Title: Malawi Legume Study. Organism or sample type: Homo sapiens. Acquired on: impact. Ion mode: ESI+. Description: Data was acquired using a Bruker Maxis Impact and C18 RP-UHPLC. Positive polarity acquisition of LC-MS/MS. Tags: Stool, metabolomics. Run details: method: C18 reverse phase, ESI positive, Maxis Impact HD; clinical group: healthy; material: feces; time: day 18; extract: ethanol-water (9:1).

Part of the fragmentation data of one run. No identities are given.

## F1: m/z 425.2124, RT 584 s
425.218:100 90.977:36 423.184:32 249.153:26 367.191:26 423.268:24 354.991:22 221.070:21 366.150:20 313.176:19

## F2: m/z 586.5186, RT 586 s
586.524:100 583.375:32 584.557:28 583.895:20 216.927:18 101.071:16 548.556:16 196.973:16 304.971:14 389.923:12

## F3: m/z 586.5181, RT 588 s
586.512:100 583.371:29 148.007:28 584.559:24 566.530:21 494.903:21 331.262:19 226.949:17 584.428:16 236.192:15

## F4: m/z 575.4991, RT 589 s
575.501:100 573.357:49 259.006:9 572.511:7 362.929:7 573.508:7 346.968:7 226.951:5 81.027:5 530.850:5

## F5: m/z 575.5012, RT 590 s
575.502:100 573.358:17 170.033:10 195.971:8 265.220:8 573.549:7 215.154:7 341.812:5 244.999:5 333.297:5

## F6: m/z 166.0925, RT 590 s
124.087:100 148.085:8 125.074:6 125.088:4 83.063:4 149.084:4 150.067:4 156.902:2 108.054:2

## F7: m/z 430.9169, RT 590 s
226.953:100 429.280:44 428.309:40 158.966:21 429.321:19 90.980:12 221.091:11 313.136:10 342.109:10 87.046:10

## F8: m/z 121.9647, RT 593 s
121.967:100 122.095:91 122.071:21

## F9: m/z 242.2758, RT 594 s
195.961:100 107.956:76 174.937:61 91.056:56 141.164:51 87.978:49 146.084:46 175.011:46 90.978:44 213.100:41

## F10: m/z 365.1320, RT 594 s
158.964:100 90.977:83 226.954:34 363.177:28 216.933:16 242.287:13 233.020:13 363.217:12 92.986:11 243.105:11

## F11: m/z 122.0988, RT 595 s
122.098:100 105.045:10

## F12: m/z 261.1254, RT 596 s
90.976:100 126.026:54 158.963:35 259.137:29 148.009:29 245.151:27 145.066:23 105.073:21 148.111:19 236.164:18

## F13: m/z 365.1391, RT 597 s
365.136:100 90.976:26 158.964:21 226.954:18 163.001:12 243.105:4 197.160:4 123.046:3 80.950:3 148.007:3

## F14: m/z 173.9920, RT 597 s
132.064:100 162.100:88 161.100:76 117.047:68 134.078:62

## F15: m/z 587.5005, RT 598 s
587.507:100 494.891:15 99.082:15 585.911:12 321.910:9 337.907:8 226.950:8 241.978:8 90.977:7 496.861:7

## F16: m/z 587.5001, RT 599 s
587.500:100 195.977:9 494.893:8 585.394:8 585.496:6 263.958:6 264.281:5 235.966:5 582.882:4 295.897:4

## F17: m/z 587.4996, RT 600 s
587.504:100 494.901:10 226.951:6 263.955:6 190.028:5 135.004:4 584.478:4 571.536:4 324.122:4 584.893:4

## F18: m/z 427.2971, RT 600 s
427.303:100 90.976:36 226.950:19 191.013:16 351.184:9 425.222:9 295.875:8 257.993:7 90.962:7 361.953:7

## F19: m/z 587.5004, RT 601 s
587.504:100 263.958:8 368.953:8 583.891:7 253.942:6 585.494:5 226.959:5 585.368:5 305.246:5 235.962:5

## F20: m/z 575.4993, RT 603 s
575.497:100 573.364:32 140.074:8 226.891:7 153.086:7 437.161:7 387.149:7 135.004:6 193.097:6 573.302:6

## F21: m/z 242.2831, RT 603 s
195.977:100 90.978:43 201.101:42 135.091:34 163.100:32 107.953:31 145.076:31 142.159:27 160.822:26 175.952:26

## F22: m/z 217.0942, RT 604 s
80.947:100 90.976:36 108.992:17 158.077:11 132.082:10 191.090:10 82.944:8 159.077:7

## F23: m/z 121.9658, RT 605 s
122.095:100 121.967:99 122.073:31 121.081:8

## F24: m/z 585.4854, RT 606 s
582.371:100 582.869:58 585.480:53 583.897:34 494.904:27 583.382:20 195.971:19 368.958:19 216.922:16 226.955:13

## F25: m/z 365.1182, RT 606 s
90.975:100 226.951:58 158.961:49 158.934:21 184.892:20 163.005:18 210.091:16 345.176:15 80.947:13 277.139:13

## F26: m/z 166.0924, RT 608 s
124.087:100 125.075:12 148.090:8 107.060:6 83.063:5 149.083:4 123.090:4 81.042:4 82.029:3

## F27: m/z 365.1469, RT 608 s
158.963:100 90.976:82 226.950:39 162.997:24 363.180:21 307.158:15 305.212:15 179.050:14 191.020:14 90.959:13

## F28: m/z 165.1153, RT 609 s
124.088:100 165.112:45 148.087:20 125.085:10 125.075:8 84.044:5 148.854:5 124.064:4 107.062:4 132.070:3

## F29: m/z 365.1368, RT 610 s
365.134:100 226.952:24 90.977:23 158.961:9 326.034:4 202.897:4 181.061:3 230.960:3 198.063:3 135.082:3

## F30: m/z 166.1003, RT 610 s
166.098:100 124.087:59 84.046:10 125.087:5 148.087:4 125.071:3 107.058:3 83.060:3 122.076:2 124.059:2

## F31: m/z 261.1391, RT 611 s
90.983:100 125.997:72 158.969:63 259.115:54 136.086:53 220.954:51 156.058:47 133.079:46 222.076:46 202.098:44

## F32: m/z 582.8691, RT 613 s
582.866:100 263.961:65 226.954:51 195.974:30 87.044:29 581.285:26 399.939:23 494.902:21 233.025:17 507.921:17

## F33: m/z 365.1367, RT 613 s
365.139:100 158.964:42 90.978:32 226.956:31 298.977:8 305.194:7 162.993:6 344.193:5 147.013:5 163.067:5

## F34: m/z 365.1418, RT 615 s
90.977:100 226.952:77 158.964:60 363.254:21 181.081:21 123.064:14 338.129:13 323.157:13 333.848:13 252.837:12

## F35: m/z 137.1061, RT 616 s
137.110:100 109.077:9 96.083:4

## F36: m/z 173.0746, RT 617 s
130.059:100 131.073:46 85.075:29 114.091:22

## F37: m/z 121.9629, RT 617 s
121.966:100 82.064:9

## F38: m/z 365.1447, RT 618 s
226.951:100 90.977:69 158.964:51 363.169:17 291.158:15 363.214:14 363.269:14 172.978:13 195.971:13 108.985:13

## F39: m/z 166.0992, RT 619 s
166.099:100 124.087:79 125.076:9 84.046:8 148.089:7 149.077:3 150.121:3 123.064:2 123.091:2 107.063:2

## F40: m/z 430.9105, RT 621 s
226.953:100 429.283:72 90.976:27 428.301:25 158.960:18 429.214:16 295.121:12 137.063:12 108.985:10 318.367:8

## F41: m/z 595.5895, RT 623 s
504.925:100 195.971:47 368.953:46 386.966:40 226.952:33 235.961:22 158.963:18 436.941:17 505.941:15 190.022:14

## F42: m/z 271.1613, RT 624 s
230.141:100 148.087:16 134.996:15 138.085:10 208.069:8 269.125:8 174.106:8 205.067:8 252.234:8 150.077:6

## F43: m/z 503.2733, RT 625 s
501.335:100 233.029:84 457.288:82 501.277:82 501.259:80 93.034:62 320.007:57 501.230:57 148.002:52 441.268:51

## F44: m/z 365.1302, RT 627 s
226.950:100 90.976:88 158.965:80 363.218:22 159.006:18 363.189:18 82.945:16 162.999:16 181.048:16 363.160:14
